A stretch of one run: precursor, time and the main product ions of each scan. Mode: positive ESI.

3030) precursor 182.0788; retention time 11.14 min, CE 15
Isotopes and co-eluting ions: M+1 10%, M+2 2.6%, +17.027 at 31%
163.044	999
154.081	895
122.080	666
54.984	562
113.004	562
138.101	541
148.868	312

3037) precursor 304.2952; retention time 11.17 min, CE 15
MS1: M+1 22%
304.296	999
212.234	574
91.053	259
213.239	153
58.063	36
91.084	25
196.935	23
92.057	22
224.235	21
186.089	18
189.074	15
51.956	15
212.936	14
213.053	13
166.955	13

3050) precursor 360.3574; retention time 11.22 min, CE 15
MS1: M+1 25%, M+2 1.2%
360.356	999
91.053	293
268.299	201
269.300	173
268.292	117
181.083	33
300.114	33
228.927	31
303.885	30
226.107	29
162.126	24
110.055	22
108.082	22
212.923	22
240.268	22
301.889	22
151.073	20
110.060	20

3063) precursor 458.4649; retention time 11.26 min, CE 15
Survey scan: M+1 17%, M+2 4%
366.404	999
458.461	613
367.406	409
420.941	296
212.231	263
425.704	241
307.125	212
390.306	183
173.056	177
426.170	174
154.087	164
124.868	154
223.014	151
293.102	142
396.176	139
132.009	136
372.790	136
276.108	133

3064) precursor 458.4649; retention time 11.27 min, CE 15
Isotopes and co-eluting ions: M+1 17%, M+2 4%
458.466	999
366.403	391
212.234	215
367.405	191
226.932	92
189.090	86
174.052	84
387.799	75
213.242	69
319.787	69
231.104	65
387.947	64
395.153	64
246.068	61
290.281	56
308.122	56
445.887	56
171.038	53

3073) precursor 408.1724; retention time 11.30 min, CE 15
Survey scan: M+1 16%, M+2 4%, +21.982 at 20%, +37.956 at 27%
180.099	999
135.078	251
163.072	213
290.209	207
356.112	191
181.103	178
301.845	171
225.118	162
115.055	152
208.096	150
98.107	145
236.088	144
128.896	137
352.437	137
93.068	135
341.163	135
393.028	125
405.657	114

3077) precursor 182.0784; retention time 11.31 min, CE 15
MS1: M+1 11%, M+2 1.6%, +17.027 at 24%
131.859	999
106.065	869
154.082	707
132.862	536
60.924	521
59.019	434
166.961	420
163.979	391
154.087	379
64.914	376
133.869	376
167.042	348
169.017	348
88.119	319
53.062	304
140.061	290
108.072	275
80.971	232

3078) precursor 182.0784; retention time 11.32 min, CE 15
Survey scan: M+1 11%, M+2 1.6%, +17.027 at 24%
140.053	999
150.810	744
101.119	548
155.149	450
157.071	411
55.054	392
164.070	392
154.084	353
109.070	294
168.039	294

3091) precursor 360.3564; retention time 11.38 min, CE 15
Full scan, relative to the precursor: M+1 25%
360.356	999
268.296	589
91.054	212
269.303	63
268.711	53
134.079	34
213.094	28
141.945	21
119.047	20
130.065	19
70.066	19
107.083	18
152.079	17
268.109	17
350.910	17
222.107	16
268.854	16
280.096	16

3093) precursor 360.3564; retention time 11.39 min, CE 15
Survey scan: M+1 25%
360.357	999
268.295	392
91.053	170
269.297	80
107.085	41
226.902	39
224.086	31
215.091	29
222.088	28
149.103	25
133.065	24
329.234	24
178.083	23
260.128	23
270.307	23
181.082	22
185.027	21
150.095	21

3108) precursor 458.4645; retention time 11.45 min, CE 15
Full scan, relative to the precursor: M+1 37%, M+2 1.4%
458.463	999
212.235	477
366.398	434
366.140	304
367.408	277
100.020	258
110.102	258
210.995	218
212.113	165
74.028	155
243.108	152
455.709	141
314.137	139
392.198	136
407.254	133
189.090	128
452.151	125
350.116	123

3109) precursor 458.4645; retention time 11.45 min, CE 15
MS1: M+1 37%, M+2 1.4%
458.463	999
366.402	452
91.054	254
367.405	231
303.086	210
84.044	143
329.145	136
444.713	127
447.968	127
70.947	104
172.047	104
86.022	99
369.421	95
377.162	95
405.890	95
418.161	92
423.908	90
213.032	83

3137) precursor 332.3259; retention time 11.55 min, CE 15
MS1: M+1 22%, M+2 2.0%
332.327	999
240.265	538
91.053	198
241.267	99
92.057	33

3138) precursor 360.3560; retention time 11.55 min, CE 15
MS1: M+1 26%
360.355	999
268.296	331
91.053	209
268.288	69
256.060	47
181.084	39
268.177	37
118.064	31
181.080	28
234.212	27
239.281	27
342.144	26
269.297	25
231.848	24
163.073	22
182.190	22
261.096	22
182.066	20

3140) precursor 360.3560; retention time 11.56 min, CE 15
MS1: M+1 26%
360.357	999
268.295	521
91.053	213
269.301	112
153.089	56
150.089	50
144.079	35
174.021	31
270.301	26
195.119	25
149.093	25
269.292	22
213.018	21
300.051	21
194.032	19
223.109	18
261.056	17
269.324	16

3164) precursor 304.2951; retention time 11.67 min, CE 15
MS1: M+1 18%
304.295	999
212.234	587
91.053	317
213.239	57
92.056	47
58.063	29
259.971	27
203.105	24
175.083	23
148.119	22
188.013	20
288.248	19
144.977	19
240.939	18
198.914	17
218.128	17
149.083	14
82.064	14

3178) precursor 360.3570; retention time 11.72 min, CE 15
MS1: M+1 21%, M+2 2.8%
360.357	999
268.296	356
91.054	132
269.299	80
92.057	43
99.044	32
142.037	30
299.901	30
358.305	28
215.073	27
302.887	25
318.097	23
339.129	21
140.077	19
264.980	18
200.109	18
183.044	17
160.073	17

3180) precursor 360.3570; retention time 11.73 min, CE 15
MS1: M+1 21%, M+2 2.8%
360.357	999
268.296	341
91.054	282
174.092	48
269.299	47
135.080	44
328.241	35
212.107	25
245.774	25
346.092	23
170.153	22
266.005	22
121.099	22
122.057	22
142.075	21
92.058	21
109.026	20
57.936	19

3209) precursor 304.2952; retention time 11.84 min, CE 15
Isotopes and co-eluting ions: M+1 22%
304.295	999
212.233	489
91.053	320
213.238	119
210.066	34
91.101	29
246.730	25
191.844	19
147.118	18
251.144	17
248.054	16
92.056	15
254.191	14
105.069	13
198.915	12
298.870	12
241.098	12
247.092	12

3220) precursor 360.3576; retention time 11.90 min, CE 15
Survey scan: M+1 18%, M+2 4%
360.356	999
268.296	468
91.053	250
269.300	215
251.106	49
240.268	46
181.085	45
223.109	42
267.162	39
163.075	35
220.128	34
314.144	31
196.095	30
229.080	30
119.083	27
270.296	27
120.094	25
268.809	24

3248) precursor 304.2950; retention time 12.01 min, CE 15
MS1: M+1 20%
304.294	999
91.053	401
212.233	400
213.237	183
58.065	60
119.085	36
96.937	28
250.891	23
301.980	21
177.118	21
128.057	21
57.901	19
92.057	19
189.088	18
212.257	16
135.177	15
157.074	15
214.250	13

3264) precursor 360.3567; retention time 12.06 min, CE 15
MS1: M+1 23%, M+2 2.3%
360.357	999
268.295	183
91.054	144
269.296	89
268.302	67
269.305	58
230.007	35
352.858	31
274.200	31
206.076	27
152.052	26
255.090	24
74.028	22
301.141	21
93.069	20
135.076	20
298.123	20
99.085	20

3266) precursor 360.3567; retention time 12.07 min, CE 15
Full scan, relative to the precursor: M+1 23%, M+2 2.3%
360.357	999
268.295	554
91.053	248
269.300	70
181.087	33
239.750	29
163.073	28
268.874	26
317.100	21
138.053	21
270.302	21
331.077	21
121.136	19
122.083	19
146.058	17
206.028	15
338.370	15
151.076	14

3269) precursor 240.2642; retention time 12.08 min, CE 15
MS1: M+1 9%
96.958	999
92.984	932
121.017	661
139.857	648
183.033	621
240.264	621
105.896	594
94.924	567
96.058	567
126.155	567
186.168	513
95.082	472
156.810	459
181.128	432
57.074	419
132.860	419
198.056	419
223.051	364

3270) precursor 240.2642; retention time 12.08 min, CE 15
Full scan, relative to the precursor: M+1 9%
240.267	999
192.816	646
105.071	253
156.965	240
51.962	213
224.104	173
107.059	166
200.045	153
55.999	140
176.082	133
210.204	120
213.123	113
108.081	107

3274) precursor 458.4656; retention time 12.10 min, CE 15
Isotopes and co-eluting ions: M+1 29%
458.467	999
458.459	957
366.404	870
367.410	367
364.094	263
212.235	237
262.109	204
174.057	185
227.082	178
368.415	174
198.221	167
305.108	167
427.170	167
147.063	163
444.983	163
378.220	145
399.701	141
370.651	137

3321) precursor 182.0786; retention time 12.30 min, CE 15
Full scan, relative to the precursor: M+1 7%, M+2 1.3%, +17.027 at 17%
139.122	999
101.114	948
107.083	948
155.091	762
154.086	576
106.066	508
67.967	390
122.020	390
145.907	390
127.058	356
89.946	339
138.847	271
155.019	271
93.056	254

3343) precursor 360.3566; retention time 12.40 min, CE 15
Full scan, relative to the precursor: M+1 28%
360.357	999
268.295	470
91.053	179
269.307	76
249.122	61
266.078	44
327.720	34
239.105	33
144.969	30
305.163	26
269.299	24
134.067	23
77.037	19
165.073	19
106.064	17
287.134	17
268.707	17
177.099	16

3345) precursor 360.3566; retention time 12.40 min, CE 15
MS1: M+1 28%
360.356	999
268.296	386
91.053	82
302.889	45
178.084	45
270.301	45
180.099	37
221.099	33
146.056	27
269.298	27
135.080	26
219.920	25
182.078	22
215.101	18
129.101	17
345.253	17
262.218	16
273.841	15

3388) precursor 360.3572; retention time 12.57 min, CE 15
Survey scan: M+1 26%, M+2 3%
360.356	999
268.296	393
91.053	276
269.299	143
231.094	36
246.113	31
291.221	27
131.088	24
97.028	22
238.049	22
163.072	22
268.891	22
153.050	21
173.026	20
236.115	20
320.114	20
298.161	20
284.100	18

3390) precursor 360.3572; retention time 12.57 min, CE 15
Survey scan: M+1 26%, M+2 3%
360.356	999
268.294	385
91.053	159
269.300	82
220.090	52
58.063	40
194.077	40
311.089	33
308.026	32
181.085	31
107.083	30
224.093	28
265.962	28
304.129	24
259.066	24
150.085	23
200.104	22
278.045	22

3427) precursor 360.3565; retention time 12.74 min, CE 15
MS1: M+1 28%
360.357	999
268.297	593
91.054	176
269.299	107
92.055	44
269.306	43
135.080	38
302.896	30
342.128	29
232.004	26
97.047	24
228.096	24
150.092	24
283.092	23
213.235	22
119.087	21
231.748	20
144.078	19

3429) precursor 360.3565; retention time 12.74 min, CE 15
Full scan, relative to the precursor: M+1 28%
360.356	999
268.296	576
91.052	78
269.299	58
150.092	44
196.059	44
91.034	31
281.106	31
178.078	30
239.087	27
105.069	26
268.260	26
347.700	26
123.923	25
142.063	25
167.119	25
213.164	24
178.083	23

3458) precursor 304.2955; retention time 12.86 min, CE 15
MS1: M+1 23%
304.294	999
212.233	630
91.053	282
213.235	46
58.064	25
190.092	22
182.954	21
119.052	16
77.039	16
88.037	16
65.036	15
182.917	14
96.043	14
240.946	14

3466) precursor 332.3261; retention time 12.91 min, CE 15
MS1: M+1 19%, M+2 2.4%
332.326	999
240.265	487
91.054	228
241.269	109
92.058	19
224.157	12
137.008	11

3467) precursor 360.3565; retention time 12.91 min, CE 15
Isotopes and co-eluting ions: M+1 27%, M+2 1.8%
360.357	999
91.052	153
268.298	80
268.293	77
269.300	40
330.188	34
268.285	30
151.069	30
266.104	29
243.161	28
245.887	24
117.994	23
251.030	21
157.029	19
122.058	18
178.096	17
243.062	17
248.081	17

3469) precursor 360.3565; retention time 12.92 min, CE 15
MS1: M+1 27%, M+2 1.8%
360.358	999
268.297	551
269.301	141
91.054	138
250.078	40
270.301	31
119.086	28
287.103	27
107.073	23
274.101	23
92.057	22
93.060	22
206.075	21
118.937	20
144.081	20
194.078	20
123.057	18
151.023	18

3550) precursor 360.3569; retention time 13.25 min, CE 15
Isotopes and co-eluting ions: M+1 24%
360.357	999
268.296	470
91.054	183
269.298	50
121.062	37
269.063	35
282.351	28
328.109	26
310.201	23
302.882	19
234.054	19
240.268	19
197.129	18
208.094	18
242.216	18
144.076	17
206.072	16
292.055	16

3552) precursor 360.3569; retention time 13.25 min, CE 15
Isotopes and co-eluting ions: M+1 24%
360.358	999
268.298	274
268.293	183
269.299	119
91.053	117
177.041	32
154.084	25
344.121	25
270.303	22
105.070	21
280.876	20
311.071	18
148.109	18
169.032	18
257.136	18
208.094	16
93.070	15
275.068	15

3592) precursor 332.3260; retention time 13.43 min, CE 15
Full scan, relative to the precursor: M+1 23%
332.326	999
240.264	502
91.053	163
241.268	103
233.862	13
158.868	12
242.275	11
92.056	10

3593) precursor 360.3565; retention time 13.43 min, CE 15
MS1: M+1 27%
360.357	999
268.296	475
91.053	230
269.300	124
151.095	71
285.974	54
350.228	43
94.066	42
216.083	35
283.089	31
140.175	31
119.085	31
258.007	30
226.102	29
150.087	26
198.051	24
254.184	24
96.067	24

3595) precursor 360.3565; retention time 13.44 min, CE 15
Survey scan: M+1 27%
360.357	999
268.295	533
91.053	266
269.297	190
226.107	35
302.886	34
178.082	31
182.096	31
131.085	30
162.017	24
246.737	24
92.056	22
218.086	22
154.082	21
156.011	19
216.131	19
261.777	19
269.898	18

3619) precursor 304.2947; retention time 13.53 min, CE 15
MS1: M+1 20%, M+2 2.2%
304.295	999
212.233	436
91.053	379
213.232	57
92.057	34
251.132	29
213.239	29
65.037	18
269.944	16
125.008	14
150.966	14
260.119	14
152.069	13
243.280	13
116.060	12
121.066	12
107.087	11
150.950	11

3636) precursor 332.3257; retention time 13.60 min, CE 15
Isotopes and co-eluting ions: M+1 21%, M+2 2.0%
332.326	999
240.264	579
91.053	251
241.269	162
259.269	15
214.186	15
223.843	12

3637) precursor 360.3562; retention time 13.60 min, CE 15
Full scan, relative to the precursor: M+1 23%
360.357	999
268.295	276
91.053	161
269.299	139
200.913	32
92.056	30
244.936	29
280.305	23
245.099	20
281.144	20
312.338	19
179.070	18
137.069	18
119.082	17
181.085	16
205.097	15
328.949	15
352.804	15

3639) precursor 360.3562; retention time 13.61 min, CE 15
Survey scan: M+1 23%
360.357	999
268.296	473
91.052	140
269.301	72
181.082	44
135.078	44
178.087	38
345.906	38
188.078	34
224.026	28
325.926	27
153.087	26
199.912	25
69.069	24
121.100	23
278.267	23
330.183	23
150.090	23

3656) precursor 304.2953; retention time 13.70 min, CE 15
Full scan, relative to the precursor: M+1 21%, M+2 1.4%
304.295	999
212.234	804
91.053	277
213.238	88
129.073	34
283.133	31
139.024	24
92.054	24
124.071	23
224.807	22
193.996	21
197.976	19
263.111	19
256.934	19
125.888	17
200.008	17
267.948	17
123.076	17

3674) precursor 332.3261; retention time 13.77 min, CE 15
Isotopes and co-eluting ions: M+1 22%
332.326	999
240.265	520
91.053	203
241.269	159
58.064	23
317.148	19
168.825	14
222.047	13
156.939	12
66.888	11

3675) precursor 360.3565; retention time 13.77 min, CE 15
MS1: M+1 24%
360.358	999
91.053	221
268.294	177
268.302	68
135.078	61
269.302	40
108.043	40
269.295	37
161.094	36
92.058	33
303.889	32
302.888	30
138.055	27
227.866	27
279.976	27
58.064	24
301.882	24
268.241	23

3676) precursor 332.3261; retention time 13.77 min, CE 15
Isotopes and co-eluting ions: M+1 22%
332.326	999
240.265	510
91.053	259
241.269	63
159.027	26
241.275	22
137.078	11

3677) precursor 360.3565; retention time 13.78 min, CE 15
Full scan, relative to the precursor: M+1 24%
360.356	999
268.296	379
91.054	142
329.894	65
93.060	39
58.065	36
245.914	35
287.107	33
109.101	33
135.081	33
133.071	28
117.068	25
203.075	23
180.096	23
163.075	22
119.084	21
226.871	21
351.134	21

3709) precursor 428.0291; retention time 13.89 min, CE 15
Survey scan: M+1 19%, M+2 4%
136.061	999
137.064	117
287.165	108
204.064	91
204.101	84
267.075	80
306.103	80
325.001	76
334.112	73
147.116	70
255.792	59
412.149	56
109.048	53
231.157	52
218.076	49
191.045	47
360.084	47
428.026	46

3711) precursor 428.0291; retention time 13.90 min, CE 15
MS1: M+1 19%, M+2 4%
136.061	999
204.098	122
277.118	116
232.091	107
121.099	99
255.088	91
375.034	88
189.088	86
212.203	77
352.919	77
210.102	70
266.281	65
371.125	61
181.065	59
264.070	59
120.082	57
147.112	54
265.120	54

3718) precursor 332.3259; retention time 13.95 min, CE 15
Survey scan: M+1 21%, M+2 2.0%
332.326	999
240.265	564
91.053	191
241.268	85
92.056	30
159.046	26
324.261	12
222.226	12
142.064	12

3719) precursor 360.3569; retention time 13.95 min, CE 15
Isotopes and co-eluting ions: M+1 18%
360.356	999
268.295	602
91.053	73
108.080	62
233.909	56
269.299	50
270.300	47
79.056	41
129.100	37
258.882	35
166.934	34
232.879	27
269.306	27
286.067	25
105.071	24
132.080	24
347.978	24
175.040	22

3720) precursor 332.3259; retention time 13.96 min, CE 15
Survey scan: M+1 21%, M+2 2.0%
332.327	999
240.265	520
91.053	189
241.269	72
92.057	28
96.045	11
203.864	11

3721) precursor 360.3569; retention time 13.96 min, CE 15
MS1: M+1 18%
360.356	999
268.298	220
268.292	166
91.054	161
269.299	82
153.135	62
304.082	45
258.135	41
184.110	34
206.082	33
269.117	33
224.110	30
93.067	29
248.074	28
268.842	28
234.144	27
92.055	26
226.101	26

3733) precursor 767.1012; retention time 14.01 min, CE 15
136.060	999
507.993	583
428.032	463
519.221	437
259.106	297
410.023	294
666.578	278
628.248	215
761.797	212
599.184	205
259.114	178
428.042	167
183.115	163
689.593	161
599.624	160
638.232	160
704.096	155
747.613	152

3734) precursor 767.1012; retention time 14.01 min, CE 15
136.060	999
428.029	919
696.268	919
507.996	814
410.021	493
417.161	451
605.244	441
259.108	440
703.291	423
581.570	360
395.665	347
627.221	319
417.149	261
519.221	260
330.053	246
763.613	238
528.604	233
719.651	233

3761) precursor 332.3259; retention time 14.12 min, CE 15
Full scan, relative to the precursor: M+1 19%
332.326	999
240.265	465
91.053	185
241.269	52
242.270	22
156.014	14
85.991	12
194.078	10
267.082	10

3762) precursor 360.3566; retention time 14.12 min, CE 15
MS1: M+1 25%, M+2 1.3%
360.357	999
268.295	633
91.054	203
269.295	104
357.410	68
178.046	55
109.098	53
108.084	43
269.305	41
260.858	37
110.068	35
304.252	32
173.055	29
345.967	28
254.194	27
287.183	26
150.053	25
96.043	24

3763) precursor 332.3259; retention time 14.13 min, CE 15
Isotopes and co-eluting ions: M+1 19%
332.327	999
240.264	426
91.053	193
241.269	92
92.058	14
146.082	9

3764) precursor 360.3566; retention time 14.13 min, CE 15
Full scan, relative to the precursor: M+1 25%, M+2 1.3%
360.355	999
268.294	532
91.054	129
269.304	80
269.295	45
326.096	36
109.102	31
132.993	29
342.003	29
199.036	26
226.105	26
335.370	26
300.122	24
177.091	23
149.094	22
266.946	22
150.087	21
145.085	20

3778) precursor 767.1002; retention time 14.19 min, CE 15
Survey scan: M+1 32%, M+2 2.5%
136.060	999
519.220	363
507.997	315
259.107	271
428.032	239
330.053	205
417.157	175
330.059	145
507.988	134
428.024	96
58.919	95
677.678	88
599.184	78
723.497	78
617.193	74
520.227	72
694.939	71
213.120	69

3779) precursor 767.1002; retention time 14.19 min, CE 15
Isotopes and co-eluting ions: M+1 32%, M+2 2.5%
136.061	999
507.993	590
428.029	484
519.223	475
259.109	412
417.156	382
330.056	257
520.222	201
599.186	141
767.103	123
509.001	109
213.117	101
703.277	101
521.229	88
390.147	86
682.653	84
184.094	81
729.650	81

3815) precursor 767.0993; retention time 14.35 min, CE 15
136.060	999
519.222	421
157.040	300
720.306	274
410.021	260
453.097	242
508.000	226
690.275	206
711.412	205
428.030	200
767.107	199
507.987	199
641.153	194
754.117	192
673.576	188
510.676	183
349.778	178
139.034	176

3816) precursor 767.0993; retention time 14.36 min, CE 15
136.061	999
709.953	384
203.224	308
752.837	296
519.219	271
758.361	261
715.908	238
743.338	208
666.246	204
738.569	204
508.001	202
709.798	201
714.007	199
663.568	197
723.594	194
716.802	178
600.547	176
661.081	174

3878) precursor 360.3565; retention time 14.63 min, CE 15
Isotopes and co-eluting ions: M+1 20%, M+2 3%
360.359	999
268.294	646
91.053	175
269.298	68
181.084	59
245.113	53
343.138	53
261.820	50
243.150	42
94.974	39
284.912	39
163.073	38
174.049	37
198.916	36
287.753	35
97.029	34
266.084	34
150.092	29

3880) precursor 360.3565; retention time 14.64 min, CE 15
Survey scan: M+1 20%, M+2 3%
360.357	999
268.294	503
269.301	177
91.053	165
316.989	50
65.040	47
242.919	47
196.114	36
176.071	34
173.024	32
203.922	31
117.069	27
142.079	24
165.035	23
107.049	20
133.092	18
283.275	18
270.090	17

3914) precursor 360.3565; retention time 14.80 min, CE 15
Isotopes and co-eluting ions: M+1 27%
360.357	999
268.297	508
91.054	274
269.297	71
163.074	62
329.104	50
241.068	44
270.297	44
193.166	41
355.319	41
281.023	41
181.083	36
268.826	35
239.171	34
150.019	32
205.103	31
269.305	30
119.085	28

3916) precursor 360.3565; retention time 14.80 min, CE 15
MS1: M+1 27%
360.357	999
268.296	545
91.053	190
269.297	76
346.911	42
241.102	38
163.091	37
129.066	31
163.074	29
291.144	26
65.038	24
193.095	22
276.034	22
160.041	20
178.086	20
258.053	20
302.886	20
197.094	20

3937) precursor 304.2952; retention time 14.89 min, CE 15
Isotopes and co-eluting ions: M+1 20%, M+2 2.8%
304.295	999
212.234	975
91.053	477
213.236	130
92.057	97
149.855	34
59.030	29
56.903	27
58.065	27
207.813	27
146.849	26
103.979	24
78.983	23
174.090	22

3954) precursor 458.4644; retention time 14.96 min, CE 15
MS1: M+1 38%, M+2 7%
458.464	999
366.399	519
77.001	495
212.236	412
189.091	204
367.400	181
367.408	148
138.046	126
368.403	124
424.158	124
444.917	122
366.412	120
246.840	120
406.068	111
236.125	109
377.404	102
145.975	98
424.067	96

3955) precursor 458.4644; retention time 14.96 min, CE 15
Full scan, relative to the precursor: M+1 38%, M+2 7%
458.466	999
212.236	551
366.407	441
145.073	298
367.408	298
366.397	263
251.134	219
429.502	210
442.252	165
422.153	148
160.071	142
186.019	136
187.019	131
216.099	128
100.076	125
199.070	116
321.141	114
394.666	94

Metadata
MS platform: Waters SYNAPT G2-S
